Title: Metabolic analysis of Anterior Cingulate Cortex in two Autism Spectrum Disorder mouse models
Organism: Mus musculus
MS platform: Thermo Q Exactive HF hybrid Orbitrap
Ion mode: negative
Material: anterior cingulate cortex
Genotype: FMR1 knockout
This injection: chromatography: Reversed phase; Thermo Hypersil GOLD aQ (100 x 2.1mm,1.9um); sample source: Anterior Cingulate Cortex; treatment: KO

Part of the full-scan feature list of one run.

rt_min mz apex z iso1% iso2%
9.64 820.0967 1.8e5 - - -
9.64 1134.3027 1.2e5 - - -
9.64 1054.3588 1.2e5 - - -
9.64 160.9727 1.1e5 - - -
9.64 962.7221 2.0e5 - - -
9.64 820.1338 1.6e5 - - -
9.64 790.6285 1.6e5 - - -
9.65 962.7679 2.7e5 - - -
9.65 820.0237 2.3e5 - - -
9.65 819.9492 2.3e5 - - -
9.65 922.6093 2.1e5 - - -
9.65 922.4441 1.6e5 - - -
9.65 885.4246 1.6e5 - - -
9.65 115.9162 1.3e5 - - -
9.65 1134.5516 1.2e5 - - -
9.65 819.8744 2.9e5 - - -
9.65 851.5647 2.4e5 - - -
9.65 820.0598 1.8e5 - - -
9.65 225.0083 1.8e5 - - -
9.65 922.3580 1.7e5 3 96 -
9.65 851.3702 1.5e5 - - -
9.66 885.5859 3.1e5 - - -
9.66 885.7045 2.4e5 - - -
9.66 853.7134 1.2e5 - - -
9.66 884.8206 1.1e5 - - -
9.66 850.7911 1.1e5 - - -
9.66 922.6508 2.4e5 - - -
9.66 962.8104 1.7e5 - - -
9.67 885.6651 2.8e5 - - -
9.67 885.5441 2.6e5 - - -
9.67 885.5047 2.1e5 - - -
9.67 116.9517 2.0e5 - - -
9.67 1006.3895 1.6e5 - - -
9.67 962.6360 2.3e5 - - -
9.67 922.4843 2.2e5 - - -
9.67 851.6396 1.9e5 - - -
9.67 790.6633 1.9e5 - - -
9.67 1054.4124 1.9e5 - - -
9.67 460.1772 1.5e5 - - -
9.67 790.4859 1.4e5 - - -
9.67 737.7218 1.2e5 - - -
9.67 819.7255 1.2e5 - - -
9.67 763.2984 1.2e5 - - -
9.68 819.9854 3.6e5 - - -
9.68 851.4091 3.5e5 - - -
9.68 885.6256 3.4e5 - - -
9.68 851.4844 3.0e5 - - -
9.68 1006.4835 1.3e5 - - -
9.68 822.8728 1.1e5 - - -
9.68 850.7509 1.0e5 - - -
9.68 819.9113 2.8e5 - - -
9.68 790.5917 2.7e5 - - -
9.68 922.7352 1.5e5 - - -
9.69 922.4008 2.7e5 - - -
9.69 819.7637 1.7e5 - - -
9.69 819.7995 1.3e5 - - -
9.69 887.9010 1.2e5 - - -
9.70 790.5206 2.0e5 - - -
9.70 763.2609 1.8e5 - - -
9.70 885.7465 1.7e5 - - -
9.70 763.1595 1.7e5 - - -
9.70 763.2254 1.4e5 - - -
9.70 885.7851 1.4e5 - - -
9.70 851.4454 2.5e5 - - -
9.70 885.4637 1.9e5 - - -
9.71 922.4462 2.0e5 - - -
9.71 851.5238 1.7e5 - - -
9.71 888.0213 1.2e5 - - -
9.71 922.5286 1.9e5 - - -
9.72 432.1820 5.3e5 1 22 -
9.72 851.6016 2.5e5 - - -
9.72 1342.5290 1.8e5 - - -
9.72 1006.1437 1.6e5 - - -
9.72 822.9134 1.3e5 - - -
9.72 819.8385 2.5e5 - - -
9.73 1342.1951 2.3e5 - - -
9.73 1005.8927 1.2e5 - - -
9.73 1341.8614 2.3e5 1 45 -
9.73 922.5684 1.6e5 - - -
9.73 851.5619 1.4e5 - - -
9.74 793.4859 1.0e5 - - -
9.75 115.9446 2.4e5 - - -
9.75 885.6263 1.9e5 - - -
9.75 116.9527 1.7e5 - - -
9.75 1006.5754 1.2e5 - - -
9.75 116.9064 2.0e5 - - -
9.75 851.3694 1.5e5 - - -
9.77 151.0405 1.1e5 - - -
9.77 925.7325 1.1e5 - - -
9.78 187.1344 2.1e5 - - -
9.79 115.9240 2.1e5 - - -
9.80 229.1451 2.3e5 - - -
9.81 115.8996 2.1e5 - - -
9.83 115.9432 2.6e5 - - -
9.83 819.8750 1.2e5 - - -
9.83 851.4451 1.1e5 - - -
9.84 235.9056 1.1e5 - - -
9.85 241.0546 1.3e5 - - -
9.85 115.8996 2.1e5 - - -
9.85 116.9072 1.4e5 - - -
9.86 115.9443 2.4e5 - - -
9.86 115.9252 1.6e5 - - -
9.86 116.9335 1.5e5 - - -
9.87 201.1136 1.0e5 - - -
9.87 237.9781 1.1e5 - - -
9.89 235.9067 1.3e5 - - -
9.90 115.9441 2.6e5 - - -
9.90 116.9525 1.7e5 - - -
9.90 236.0424 1.3e5 - - -
9.92 116.9324 1.8e5 - - -
9.92 236.0393 1.4e5 - - -
9.94 235.9119 1.1e5 - - -
9.95 115.8993 2.4e5 - - -
9.95 116.9069 1.6e5 - - -
9.96 115.8978 2.5e5 - - -
9.97 115.9269 1.2e5 - - -
9.98 173.1187 2.5e5 - - -
9.99 297.1351 1.3e5 - - -
10.01 115.9162 1.1e5 - - -
10.03 199.1344 1.9e5 - - -
10.03 1077.4555 1.3e5 - - -
10.04 1077.2059 1.5e5 2 70 -
10.06 115.9160 1.1e5 - - -
10.06 241.0737 1.1e5 - - -
10.07 373.0217 2.7e5 1 18 -
10.07 228.1610 8.2e5 1 13 -
10.07 235.0399 1.7e5 - - -
10.08 221.0824 2.3e5 1 16 -
10.11 115.9161 1.2e5 - - -
10.11 235.9090 1.3e5 - - -
10.12 115.8980 2.5e5 - - -
10.12 116.9055 1.6e5 - - -
10.12 434.1977 1.6e5 1 25 -
10.13 115.8995 2.2e5 - - -
10.13 116.9527 1.3e5 - - -
10.13 236.0423 1.3e5 - - -
10.15 236.0366 1.1e5 - - -
10.15 165.0413 7.3e5 - - -
10.16 149.0100 4.2e5 - - -
10.17 129.0925 9.6e5 - - -
10.17 115.9160 1.1e5 - - -
10.18 115.9242 2.0e5 - - -
10.18 116.9319 1.5e5 - - -
10.18 236.0386 1.4e5 - - -
10.19 1374.9211 1.3e5 - - -
10.19 1374.5877 1.1e5 - - -
10.19 115.9437 2.5e5 - - -
10.21 1375.2564 1.3e5 - - -
10.21 235.9118 1.1e5 - - -
10.23 116.9325 1.4e5 - - -
10.24 235.9067 1.2e5 - - -
10.28 115.9245 1.9e5 - - -
10.28 116.9058 1.6e5 - - -
10.28 235.9106 1.3e5 - - -
10.28 115.9161 1.3e5 - - -
10.30 141.0926 1.6e5 - - -
10.31 163.0769 1.2e5 - - -
10.32 115.8996 2.1e5 - - -
10.32 116.9071 1.4e5 - - -
10.33 116.9518 1.7e5 - - -
10.33 115.9428 2.1e5 1 15 -
10.33 116.9334 1.2e5 - - -
10.33 221.1188 1.2e5 - - -
10.34 235.9062 1.3e5 - - -
10.35 115.9442 2.6e5 - - -
10.36 115.8995 2.2e5 - - -
10.37 265.1121 1.1e5 - - -
10.37 431.2298 1.7e5 - - -
10.40 115.8980 2.5e5 - - -
10.44 472.2385 1.2e5 - - -
10.45 115.9161 1.2e5 - - -
10.45 235.9097 1.3e5 - - -
10.49 369.2290 4.1e5 1 23 -
10.49 223.0288 1.9e5 - - -
10.51 115.9165 1.1e5 - - -
10.52 115.9252 1.9e5 - - -
10.52 235.9068 1.2e5 - - -
10.55 236.0408 1.4e5 - - -
10.56 115.8992 2.6e5 - - -
10.56 301.1596 1.3e5 - - -
10.56 115.9163 1.2e5 - - -
10.56 235.9110 1.2e5 - - -
10.57 116.9070 1.5e5 - - -
10.58 115.9258 1.5e5 - - -
10.59 115.9434 2.6e5 1 11 -
10.59 116.9517 1.6e5 - - -
10.60 115.8978 2.7e5 - - -
10.63 115.9161 1.3e5 - - -
10.65 116.9067 1.5e5 - - -
10.66 243.1607 7.5e5 1 14 -
10.67 201.1500 2.5e5 1 14 -
10.68 115.8991 2.5e5 - - -
10.68 115.9252 1.4e5 - - -
10.71 173.1187 4.7e5 1 11 -
10.73 115.9436 2.7e5 1 11 -
10.73 116.9515 1.7e5 - - -
10.73 236.0395 1.3e5 - - -
10.76 295.1228 1.1e5 - - -
10.78 115.9161 1.3e5 - - -
10.78 255.0702 1.9e5 - - -
10.78 141.0926 1.6e5 - - -
10.79 235.9077 1.1e5 - - -
10.80 353.0144 1.1e5 - - -
10.81 236.0755 1.7e5 - - -
10.82 318.0787 1.4e5 - - -
10.83 115.9269 1.4e5 - - -
10.83 213.1501 2.0e5 - - -
10.85 211.1344 1.2e5 - - -
10.86 259.1093 3.7e5 - - -
10.87 223.0288 3.0e5 - - -
10.87 293.0973 2.5e5 - - -
10.87 116.9070 1.3e5 - - -
10.87 255.1603 1.1e5 - - -
10.94 202.0912 4.0e5 - - -
10.94 115.9163 1.4e5 - - -
10.95 116.9072 1.2e5 - - -
10.96 236.0968 1.5e5 - - -
10.96 177.0926 4.3e5 1 13 -
10.97 235.9084 1.0e5 - - -
10.98 369.2290 1.0e6 1 25 -
10.98 193.0874 1.5e5 - - -
11.00 115.8981 2.7e5 - - -
11.00 325.2028 3.0e5 1 19 -
11.01 115.9160 1.2e5 - - -
11.02 349.2028 1.1e5 - - -
11.04 115.9244 2.0e5 - - -
11.05 115.9440 2.7e5 - - -
11.05 116.9527 1.4e5 - - -
11.05 371.2448 1.0e5 - - -
11.05 115.9164 1.1e5 - - -
11.06 115.8993 2.6e5 - - -
11.06 187.1343 1.2e5 - - -
11.08 367.2132 2.0e5 1 30 -
11.11 115.9258 1.4e5 - - -
11.11 115.9163 1.4e5 - - -
11.12 115.8979 2.9e5 - - -
11.12 222.0777 2.2e5 - - -
11.12 160.8985 1.1e5 - - -
11.12 232.9350 1.3e5 - - -
11.13 115.9431 2.8e5 - - -
11.14 116.9322 1.3e5 - - -
11.14 115.9276 1.1e5 - - -
11.15 324.2189 1.8e5 - - -
11.15 116.9071 1.6e5 - - -
11.16 115.9165 1.3e5 - - -
11.18 353.2341 2.5e5 1 27 -
11.18 116.9527 1.4e5 - - -
11.19 315.1754 2.4e5 - - -
11.19 173.1188 1.4e5 - - -
11.20 115.9443 2.6e5 - - -
11.22 299.0271 1.6e5 - - -
11.23 212.0756 6.4e5 1 12 -
11.23 279.1279 1.0e5 - - -
11.24 160.8990 1.1e5 - - -
11.25 369.2290 5.8e5 1 24 -
11.27 323.2348 4.4e5 1 20 -
11.27 383.2561 4.4e5 1 23 -
11.27 213.1501 1.6e5 - - -
11.27 115.9167 1.4e5 - - -
11.31 116.9057 1.9e5 - - -
11.32 115.9255 1.9e5 - - -
11.33 352.2218 2.8e5 - - -
11.33 315.1973 3.9e5 1 23 -
11.33 334.2114 1.1e5 - - -
11.34 333.2080 4.6e5 - - -
11.34 327.2185 1.6e5 - - -
11.34 116.9334 1.2e5 - - -
11.35 257.1764 2.6e5 - - -
11.35 1069.1958 1.7e5 - - -
11.35 641.3152 1.3e5 - - -
11.35 283.1922 1.1e5 - - -
11.36 115.9161 1.2e5 - - -
11.36 160.9720 1.0e5 - - -
11.37 116.9071 1.5e5 - - -
11.37 1069.5302 3.1e5 1 34 -
11.37 1070.1983 1.8e5 - - -
11.37 215.1657 3.2e5 1 16 -
11.37 1069.8646 2.4e5 1 21 -
11.37 207.1395 1.7e5 - - -
11.38 641.5158 1.2e5 - - -
11.38 209.1188 1.2e5 - - -
11.38 116.9529 1.2e5 - - -
11.39 329.2342 5.3e5 1 24 -
11.44 115.9162 1.4e5 - - -
11.46 256.1923 1.3e5 - - -
11.48 189.1289 4.7e5 1 13 -
11.48 451.1441 1.4e5 - - -
11.48 233.1188 9.2e5 1 16 -
11.48 271.2073 3.1e5 1 25 -
11.48 115.8981 2.8e5 - - -
11.48 251.1294 2.0e5 - - -
11.48 116.9054 1.7e5 - - -
11.48 115.9162 1.3e5 - - -
11.50 115.9240 2.5e5 - - -
11.50 116.9526 1.5e5 - - -
11.51 269.1765 1.2e5 - - -
11.51 241.0876 1.2e5 - - -
11.52 386.2557 1.6e5 - - -
11.52 383.2447 2.3e5 1 20 -
11.53 388.2714 3.4e5 1 22 -
11.53 227.1659 1.7e5 - - -
11.53 115.9163 1.4e5 - - -
11.54 269.0859 2.8e5 1 14 -
11.54 115.8990 2.8e5 - - -
11.54 116.9066 1.7e5 - - -
11.60 240.1611 7.0e5 - - -
11.60 115.9431 2.9e5 - - -
11.61 187.1344 4.6e5 1 12 -
11.61 116.9330 1.4e5 - - -
11.61 1402.7179 1.4e5 1 88 -
11.63 115.9256 1.3e5 - - -
11.63 1403.2200 2.6e5 - - -
11.63 1403.4706 1.7e5 - - -
11.63 115.9162 1.6e5 - - -
11.63 801.2652 1.0e5 - - -
11.64 115.8991 2.7e5 - - -
11.64 115.9256 1.9e5 - - -
11.64 251.1658 3.3e5 1 21 -
11.65 1402.9689 1.7e5 - - -
11.65 299.0271 1.2e5 - - -
11.66 287.2234 1.3e5 - - -
11.66 231.9392 2.4e5 - - -
11.66 241.1643 1.2e5 - - -
11.67 323.1542 1.3e5 - - -
11.67 199.1344 1.7e5 - - -
11.68 116.9526 1.5e5 - - -
11.68 155.1082 1.5e5 - - -
11.68 370.0702 2.0e5 - - -
11.69 1445.1301 1.2e5 - - -
11.70 353.2341 4.2e5 - - -
11.71 241.1451 3.5e5 1 17 -
11.72 593.1317 2.1e5 1 31 -
11.73 329.1912 2.5e5 - - -
11.76 115.9162 1.3e5 - - -
11.77 339.2295 1.6e5 - - -
11.77 305.0826 1.0e5 - - -
11.79 289.0319 1.4e5 - - -
11.81 445.1880 4.3e5 1 26 -
11.85 115.9271 1.1e5 - - -
11.85 201.1501 1.8e5 - - -
11.85 115.8995 2.6e5 - - -
11.85 115.9446 2.4e5 - - -
11.86 116.9070 1.6e5 - - -
11.86 227.1659 1.2e5 - - -
11.87 116.9526 1.6e5 - - -
11.88 115.9171 1.1e5 - - -
11.88 351.2185 1.0e6 1 23 -
11.88 377.2011 3.7e5 - - -
11.89 393.1021 3.5e5 1 23 -
11.89 427.2034 1.1e5 - - -
11.90 220.1474 5.8e5 - - -
11.91 195.1394 3.5e5 1 12 -
11.91 213.1501 1.5e5 - - -
11.91 239.1294 3.9e5 1 15 -
11.92 249.1500 1.6e5 - - -
11.93 271.1920 2.3e5 1 22 -
11.93 189.1290 1.1e5 - - -
11.94 333.2080 4.4e5 1 22 -
11.94 315.1973 3.9e5 1 27 -
11.94 233.1189 1.7e5 - - -
11.94 274.8769 1.7e5 - - -
11.95 309.1715 2.2e5 - - -
11.95 223.0194 1.8e5 - - -
11.96 203.9464 9.6e5 - - -
11.96 115.9251 2.7e5 - - -
11.97 229.1814 2.2e5 - - -
11.97 162.9400 1.3e5 - - -
11.97 100.9263 8.3e5 1 7 12
11.97 197.0228 2.1e5 - - -
11.97 375.2195 1.9e5 - - -
11.97 140.9309 1.9e5 - - -
11.97 350.2058 1.1e5 - - -
11.97 163.8408 1.1e5 - - -
11.98 131.9448 5.9e5 - - -
11.98 115.9431 4.6e5 1 13 -
11.98 143.9255 3.7e5 - - -
11.98 260.8611 3.5e5 - - -
11.98 101.9245 2.1e5 - - -
11.98 200.1741 1.4e5 - - -
11.98 437.2418 1.0e5 - - -
11.98 420.2515 8.2e5 1 23 -
11.98 410.2225 3.2e5 1 28 40
11.98 749.4991 3.2e5 1 51 -
11.98 115.9161 2.1e5 - - -
11.98 332.0424 1.1e5 - - -
11.98 108.5674 1.1e5 - - -
11.99 128.9502 2.6e5 - - -
11.99 119.9247 2.1e5 - - -
11.99 308.0413 2.0e5 - - -
11.99 132.9430 1.8e5 - - -
11.99 187.1343 1.8e5 - - -
11.99 327.2183 1.3e5 - - -
11.99 157.9451 1.3e5 - - -
11.99 264.0343 5.8e5 - - -
11.99 349.2026 4.8e5 - - -
11.99 115.9256 2.2e5 - - -
11.99 222.0230 2.0e5 - - -
11.99 377.2337 1.6e5 - - -
11.99 259.8649 1.3e5 - - -
11.99 279.0463 1.1e5 - - -
